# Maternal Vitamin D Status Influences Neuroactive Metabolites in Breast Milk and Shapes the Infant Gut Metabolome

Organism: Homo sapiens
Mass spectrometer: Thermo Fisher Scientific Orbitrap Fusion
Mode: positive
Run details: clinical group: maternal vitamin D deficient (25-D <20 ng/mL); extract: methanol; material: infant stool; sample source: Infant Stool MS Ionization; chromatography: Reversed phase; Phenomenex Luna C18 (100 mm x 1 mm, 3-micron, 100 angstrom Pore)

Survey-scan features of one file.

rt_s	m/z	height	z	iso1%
1153	348.1216	6.0e4	-	-
1153	444.2964	5.6e4	1	24
1153	405.2168	5.0e4	1	17
1153	590.8433	2.9e4	2	45
1153	419.3013	2.6e4	-	-
1153	493.1862	2.0e4	-	-
1153	224.0944	1.7e4	-	-
1154	402.7149	7.6e4	-	-
1154	414.2151	6.6e4	-	-
1154	371.3287	5.2e4	-	-
1154	216.6121	4.3e4	2	24
1154	207.6068	3.3e4	2	34
1154	235.1087	1.6e4	-	-
1155	395.2327	1.0e5	2	42
1155	403.2181	7.7e4	2	47
1155	129.0546	7.6e4	-	-
1155	591.8446	3.2e4	2	72
1155	215.5930	3.1e4	-	-
1155	405.7183	3.1e4	2	27
1155	238.6058	2.5e4	-	-
1155	258.1215	2.2e4	-	-
1155	400.2477	2.1e4	2	51
1156	376.2443	8.7e4	-	-
1156	371.3291	6.3e4	-	-
1156	582.8580	3.0e4	2	69
1156	376.2362	2.1e4	1	30
1156	254.1185	1.9e4	-	-
1156	236.6080	5.5e4	-	-
1156	235.6079	3.7e4	-	-
1156	434.3121	2.6e4	1	34
1156	449.3482	2.2e4	1	24
1156	224.5983	1.7e4	-	-
1156	590.3404	1.6e4	-	-
1157	438.3152	3.0e4	-	-
1158	376.2876	1.8e4	-	-
1158	121.0648	3.5e4	-	-
1158	307.2478	2.0e4	-	-
1158	362.2725	1.9e4	-	-
1158	220.1314	1.7e4	-	-
1158	129.0546	8.4e4	-	-
1158	376.2799	2.7e4	-	-
1163	129.0546	8.6e4	-	-
1163	371.3294	5.2e4	-	-
1163	271.2267	4.1e4	1	18
1164	387.1929	5.0e4	-	-
1166	371.3007	5.6e4	1	18
1168	376.2513	2.5e4	-	-
1170	454.3887	2.5e4	1	34
1170	371.3307	4.1e4	-	-
1170	543.9829	1.9e4	-	-
1171	295.2267	4.4e4	-	-
1171	343.2663	2.6e4	-	-
1172	129.0546	9.4e4	-	-
1174	371.3008	5.2e4	-	-
1175	159.1492	2.9e4	-	-
1176	191.1794	1.8e4	-	-
1178	129.0546	9.3e4	-	-
1178	167.1067	1.8e4	-	-
1178	475.1708	1.6e4	1	34
1178	284.1155	1.9e4	-	-
1179	209.1900	3.3e4	-	-
1181	437.1930	1.7e4	-	-
1181	432.2377	4.9e4	1	29
1181	460.2689	3.3e4	1	31
1182	183.1380	2.0e4	-	-
1183	175.1117	2.3e4	-	-
1183	389.2685	1.9e4	1	32
1183	313.2372	1.7e4	-	-
1184	385.3423	4.4e4	-	-
1184	462.2669	2.4e4	-	-
1184	371.3396	2.0e4	-	-
1185	129.0546	9.3e4	-	-
1185	448.2512	1.7e4	1	30
1185	371.3007	5.9e4	1	23
1185	295.1903	4.8e4	1	21
1186	394.1071	1.9e4	-	-
1187	147.0652	7.3e4	-	-
1187	371.3008	6.5e4	-	-
1188	165.9829	2.8e4	-	-
1189	183.0805	2.8e4	-	-
1190	306.2638	2.5e4	-	-
1192	211.1329	1.6e4	-	-
1194	126.9720	2.1e4	-	-
1195	288.2533	1.7e4	-	-
1196	443.3000	5.1e4	1	27
1196	285.2788	1.7e4	-	-
1196	417.3766	3.2e4	-	-
1197	284.2067	1.9e4	-	-
1199	371.3356	3.4e4	-	-
1199	250.1186	3.5e4	-	-
1200	129.0546	9.4e4	-	-
1200	391.1076	1.9e4	-	-
1202	129.0546	9.0e4	-	-
1202	251.1641	4.7e4	-	-
1203	279.2318	2.0e4	-	-
1204	297.2424	5.7e4	1	21
1204	492.2164	1.6e4	-	-
1204	371.3287	5.6e4	-	-
1205	558.3928	3.4e4	-	-
1206	371.3005	6.2e4	1	19
1206	490.2458	1.6e4	-	-
1206	129.0546	9.5e4	-	-
1206	248.1294	1.9e4	2	40
1207	339.2682	1.9e4	1	25
1208	445.3091	3.5e4	-	-
1208	359.2854	2.8e4	-	-
1208	487.2375	1.6e4	-	-
1209	371.3295	4.9e4	-	-
1209	224.1182	1.5e4	-	-
1210	283.2631	5.1e4	1	21
1210	219.1743	1.7e4	-	-
1211	459.2948	2.2e4	1	33
1212	371.3008	6.7e4	1	21
1212	402.2672	2.2e4	-	-
1215	371.3292	4.6e4	-	-
1216	102.0339	2.3e4	-	-
1217	174.1277	4.6e4	1	15
1217	219.1128	3.7e4	-	-
1217	516.2375	1.6e4	-	-
1217	534.2540	2.1e4	-	-
1219	517.2274	2.1e4	1	29
1220	411.3579	2.7e4	1	31
1221	440.2768	2.6e4	1	28
1221	562.2849	2.3e4	-	-
1221	195.1016	1.5e4	-	-
1222	129.0546	9.4e4	-	-
1224	147.0652	7.4e4	-	-
1224	371.3007	6.7e4	-	-
1225	210.1853	4.9e4	1	17
1227	129.0546	1.0e5	-	-
1228	386.3990	8.3e4	-	-
1229	209.1900	1.8e4	-	-
1230	227.2006	4.7e4	-	-
1230	387.4025	2.3e4	-	-
1230	240.1805	1.6e4	-	-
1231	147.0652	7.4e4	-	-
1231	165.9829	3.1e4	-	-
1232	401.3412	4.5e4	1	30
1232	383.3306	4.8e4	1	38
1233	129.0546	9.2e4	-	-
1234	371.3007	6.4e4	-	-
1234	258.8865	1.6e4	-	-
1236	371.3008	6.4e4	-	-
1237	373.2735	3.1e4	-	-
1238	129.0546	9.8e4	-	-
1239	147.0652	7.5e4	-	-
1240	192.1383	1.5e4	-	-
1241	170.0964	8.6e4	-	-
1242	440.2768	6.7e4	1	23
1243	129.0546	9.5e4	-	-
1243	147.0652	7.4e4	-	-
1244	129.0546	9.7e4	-	-
1244	413.3048	1.7e4	-	-
1245	165.9829	2.8e4	-	-
1246	300.2016	1.7e4	-	-
1248	112.9669	2.6e4	-	-
1249	371.3008	6.5e4	-	-
1250	129.0546	9.9e4	-	-
1251	111.5220	2.8e4	-	-
1252	112.0180	1.1e5	-	-
1252	224.1182	1.9e4	-	-
1252	129.0546	9.7e4	-	-
1252	371.3288	4.8e4	-	-
1252	153.9934	2.2e4	-	-
1254	218.1652	1.7e4	-	-
1255	546.4875	2.5e4	1	35
1257	229.0859	1.2e5	1	18
1257	129.0546	1.0e5	-	-
1258	394.2773	4.0e4	1	26
1258	169.9773	1.3e5	1	5
1258	416.3732	1.1e5	-	-
1258	165.9829	3.2e4	-	-
1258	532.2933	3.2e4	-	-
1258	303.2529	1.6e4	-	-
1259	371.3007	5.8e4	1	23
1259	471.2457	1.7e4	-	-
1259	190.1339	1.6e4	-	-
1260	354.2851	2.7e4	-	-
1260	371.3301	5.0e4	-	-
1260	189.1274	1.8e4	-	-
1261	129.0546	1.1e5	-	-
1263	201.1274	1.8e4	-	-
1266	253.1798	4.8e4	-	-
1266	403.2800	1.9e4	-	-
1266	371.3287	4.6e4	-	-
1267	399.3579	1.0e5	-	-
1268	197.1536	3.0e4	1	18
1268	313.2373	1.6e4	-	-
1269	371.3008	6.9e4	1	24
1269	358.2953	4.4e4	-	-
1269	400.3613	2.6e4	-	-
1270	129.0546	1.0e5	-	-
1272	281.2475	2.8e4	-	-
1273	400.4147	3.3e4	1	28
1274	371.3294	4.8e4	-	-
1274	129.0546	1.0e5	-	-
1275	344.2279	2.2e4	-	-
1275	299.2580	4.6e4	-	-
1275	167.9986	1.9e4	-	-
1277	313.0970	6.0e4	1	17
1277	400.2804	4.4e4	-	-
1277	437.3119	2.6e4	1	20
1278	129.0546	1.1e5	-	-
1278	147.0652	8.2e4	-	-
1278	392.2542	4.5e4	1	22
1279	293.2111	2.2e4	-	-
1279	409.2806	1.6e4	-	-
1280	371.3298	4.7e4	-	-
1280	371.3001	6.3e4	1	25
1280	295.2267	2.3e4	-	-
1282	369.3516	4.3e4	-	-
1283	458.3988	6.0e4	1	33
1283	195.9935	2.9e4	-	-
1285	264.2533	1.5e4	-	-
1285	373.2582	1.5e4	-	-
1285	219.1955	6.4e4	-	-
1287	303.2529	1.7e4	-	-
1287	371.3007	7.5e4	1	23
1288	236.2220	2.0e4	-	-
1288	147.0652	8.4e4	-	-
1289	129.0546	1.1e5	-	-
1291	200.2009	2.8e4	-	-
1291	284.9339	2.3e4	-	-
1292	430.8879	1.6e4	-	-
1293	496.3393	7.2e4	1	28
1293	251.1278	1.7e4	-	-
1293	285.9324	2.3e4	-	-
1294	371.3451	1.6e4	-	-
1294	371.2961	3.2e4	-	-
1295	371.3006	7.1e4	-	-
1297	129.0546	1.1e5	-	-
1298	211.1693	3.3e4	1	17
1299	234.1852	2.0e4	-	-
1301	371.3007	6.3e4	1	23
1302	315.1953	2.5e4	-	-
1302	129.0546	1.1e5	-	-
1303	178.9907	1.5e4	-	-
1303	371.3286	6.2e4	-	-
1303	371.2270	1.6e4	-	-
1304	129.0546	1.1e5	-	-
1306	371.3006	7.2e4	1	21
1307	149.0233	1.3e5	1	11
1307	279.1590	1.0e5	1	18
1309	129.0546	1.1e5	-	-
1309	167.0339	4.9e4	-	-
1311	376.2591	3.4e4	-	-
1311	111.5220	2.9e4	-	-
1311	372.3042	1.7e4	-	-
1311	371.2574	1.6e4	-	-
1312	317.2685	2.7e4	1	21
1312	461.3105	1.7e4	-	-
1314	124.0870	8.6e4	-	-
1314	129.0546	1.1e5	-	-
1315	328.3209	2.5e4	-	-
1315	511.2238	3.5e4	1	40
1316	276.1232	1.7e4	2	30
1316	414.4303	8.9e4	1	30
1316	296.1458	1.7e4	-	-
1317	279.2318	5.7e4	1	22
1318	371.3005	5.9e4	-	-
1319	129.0546	1.1e5	-	-
1319	524.2990	1.9e4	2	57
1320	184.1121	2.5e4	-	-
1320	518.3210	2.3e4	-	-
1320	295.6480	1.8e4	-	-
1320	295.6425	6.1e4	2	49
1320	298.1443	4.5e4	2	38
1321	297.1466	1.2e5	-	-
1322	267.6470	3.7e4	-	-
1322	297.6483	3.4e4	-	-
1323	129.0546	1.2e5	-	-
1325	233.1536	7.1e4	1	17
1325	295.2266	2.1e4	-	-
1326	412.7507	1.7e4	2	50
1326	221.1172	2.0e4	-	-
1328	371.3366	2.7e4	-	-
1328	371.3006	6.0e4	-	-
1329	368.1832	1.8e4	-	-
1329	388.3419	7.5e4	-	-
1330	370.1885	1.3e5	-	-
1330	199.1693	3.9e4	-	-
1330	163.1481	2.3e4	-	-
1330	197.1249	2.0e4	-	-
1330	171.1380	3.1e4	-	-
1330	167.1431	2.8e4	-	-
1330	149.1325	2.4e4	-	-
1330	213.1849	2.2e4	-	-
1330	139.1118	1.9e4	-	-
1330	195.1744	1.7e4	-	-
1331	367.1805	1.1e5	-	-
1331	371.3286	7.9e4	-	-
1331	546.4803	7.5e4	-	-
1331	153.1274	2.5e4	-	-
1331	157.1223	2.4e4	-	-
1331	135.1169	2.1e4	-	-
1331	599.3925	1.9e4	-	-
1331	143.1066	1.7e4	-	-
1331	603.3917	1.6e4	-	-
1331	327.0779	3.9e4	1	18
1332	181.1587	2.8e4	-	-
1332	372.1840	5.7e4	1	22
1332	601.3962	4.3e4	1	38
1332	185.1536	3.7e4	-	-
1332	598.3879	3.5e4	-	-
1333	371.1916	2.8e4	-	-
1333	371.3364	2.3e4	-	-
1333	368.1884	2.3e4	-	-
1333	409.1911	2.2e4	-	-
1333	273.2423	2.0e4	-	-
1333	547.4833	1.8e4	-	-
1333	255.2398	2.5e4	-	-
1334	129.0546	1.2e5	-	-
1336	297.2423	3.4e4	1	24
1336	399.2850	2.0e4	1	28
1336	315.2529	6.0e4	1	21
1337	219.1743	1.6e4	-	-
1338	212.0529	5.5e4	1	18
1340	124.0870	8.8e4	-	-
1342	372.3041	1.8e4	-	-
1343	265.2162	2.6e4	-	-
1343	211.1094	1.8e4	-	-
1343	317.2685	1.6e4	-	-
1343	289.1539	3.7e4	-	-
1343	165.9829	3.3e4	-	-
1343	312.2298	2.6e4	-	-
1344	129.0546	1.1e5	-	-
1344	371.3006	7.4e4	-	-
1344	543.9828	1.5e4	-	-
1345	111.5220	2.8e4	-	-
1345	371.3435	1.7e4	-	-
1345	371.2271	1.6e4	-	-
1348	371.3006	7.2e4	-	-
1350	479.2603	3.0e4	-	-
1350	400.2884	1.8e4	-	-
1350	258.1264	1.6e4	-	-
1351	371.3317	5.8e4	-	-
1352	129.0546	1.2e5	-	-
1352	399.2851	6.6e4	-	-
1352	257.6248	5.8e4	-	-
1352	439.2775	3.4e4	1	24
1352	258.6224	2.1e4	-	-
1352	371.3007	7.7e4	1	25
1352	371.3670	1.8e4	-	-
1353	428.3813	3.5e4	-	-
1353	111.5220	2.7e4	-	-
1353	204.1383	2.4e4	-	-
1353	312.2533	1.8e4	-	-
1355	129.0546	1.2e5	-	-
1358	279.2318	9.1e4	-	-
1358	482.3599	2.8e4	1	32
1359	371.3436	1.7e4	-	-
1360	209.1536	2.3e4	-	-
1360	280.2352	1.8e4	-	-
1361	522.3547	3.0e4	-	-
1361	533.3136	3.0e4	-	-
1361	372.3040	1.5e4	-	-
1362	607.4129	2.1e4	-	-
1363	129.0546	1.2e5	-	-
1363	317.2685	1.6e4	-	-
1364	365.1363	2.2e4	-	-
1364	371.2649	1.8e4	-	-
1364	129.0546	1.2e5	-	-
1365	249.1849	6.4e4	-	-
1365	326.1662	2.4e4	-	-
1366	371.3006	7.0e4	-	-
1369	372.3034	1.6e4	-	-
1371	205.6050	1.7e4	-	-
1372	313.2350	3.6e4	1	20
1372	273.2329	1.7e4	-	-
1372	371.2925	1.6e4	-	-
1372	369.3191	1.6e4	-	-
1373	294.2063	2.3e4	-	-
1373	129.0546	1.2e5	-	-
1373	438.2976	2.6e4	1	28
1374	205.6051	2.6e4	-	-
1374	468.3079	2.5e4	-	-
1374	196.1171	2.3e4	2	28
1374	308.2794	2.3e4	-	-
1374	247.2268	2.1e4	-	-
1375	291.2529	3.1e4	-	-
1375	225.2213	9.5e4	1	21
1375	368.1731	6.6e4	1	20
1375	235.2056	4.9e4	-	-
1375	288.2533	4.4e4	-	-
1375	541.4456	1.9e4	-	-
1375	269.2087	1.8e4	-	-
1376	205.1034	1.2e5	-	-
1376	370.1436	7.7e4	1	21
1376	563.4274	4.1e4	1	37
1376	597.3650	2.9e4	1	27
1376	316.2845	2.6e4	1	24
1376	221.1172	2.5e4	-	-
1376	407.1756	1.9e4	-	-
1376	594.3567	1.7e4	1	55
1376	175.6038	1.7e4	-	-
1376	206.1012	4.6e4	2	28
1376	217.1951	2.4e4	-	-
1376	204.1032	1.7e4	-	-
1377	129.0546	1.2e5	-	-
1378	273.2333	3.5e4	-	-
